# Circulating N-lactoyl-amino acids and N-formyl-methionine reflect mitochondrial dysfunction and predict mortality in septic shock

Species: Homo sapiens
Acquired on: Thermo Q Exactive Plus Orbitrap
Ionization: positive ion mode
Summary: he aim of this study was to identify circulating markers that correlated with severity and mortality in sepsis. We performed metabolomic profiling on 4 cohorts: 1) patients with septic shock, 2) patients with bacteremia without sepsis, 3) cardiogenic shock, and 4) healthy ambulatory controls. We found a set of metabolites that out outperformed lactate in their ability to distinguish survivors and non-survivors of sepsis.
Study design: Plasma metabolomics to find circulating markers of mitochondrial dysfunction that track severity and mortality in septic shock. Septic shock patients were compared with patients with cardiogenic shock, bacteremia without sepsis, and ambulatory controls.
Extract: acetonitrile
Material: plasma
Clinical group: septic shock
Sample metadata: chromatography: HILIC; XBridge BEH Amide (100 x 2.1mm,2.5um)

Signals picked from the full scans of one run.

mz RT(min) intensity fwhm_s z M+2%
247.140 7.04 8.3e5 9 1 4
315.186 7.04 5.4e5 8 1 -
255.134 7.04 4.1e5 8 1 -
291.155 7.04 2.7e5 11 1 -
219.134 7.04 2.4e5 9 - -
169.058 7.04 1.3e5 30 - -
297.175 7.04 7.9e4 11 - -
318.177 7.04 7.8e4 10 - -
291.130 7.04 7.2e4 10 - -
185.032 7.04 5.9e4 24 - -
241.031 7.10 9.0e5 20 1 9
263.013 7.10 3.0e5 21 - -
527.158 7.10 1.4e5 17 - -
278.987 7.10 1.3e5 14 - -
284.995 7.10 1.1e5 31 - -
522.203 7.10 8.8e4 8 - -
543.132 7.10 8.4e4 9 - -
430.161 7.10 6.1e4 70 - -
233.150 7.17 7.7e5 8 1 -
242.090 7.17 1.1e5 13 - -
144.102 7.17 8.7e4 10 - -
211.108 7.17 7.4e4 9 - -
133.061 7.19 6.2e4 36 - -
142.939 7.19 6.2e4 78 - -
724.722 7.21 5.5e5 16 2 -
204.134 7.21 3.1e5 10 1 -
226.116 7.21 2.4e5 14 1 -
132.102 7.21 1.4e5 46 - -
166.086 7.21 1.2e5 20 - -
196.010 7.21 1.1e5 16 - -
223.075 7.21 7.5e4 13 - -
224.113 7.21 6.2e4 9 - -
203.053 7.21 6.0e4 47 - -
120.081 7.21 5.8e4 21 - -
122.081 7.23 8.0e5 27 - -
93.065 7.23 2.4e5 27 - -
109.060 7.23 1.8e5 18 - -
178.059 7.23 1.2e5 36 - -
90.055 7.23 1.1e5 43 - -
120.066 7.23 1.0e5 20 - -
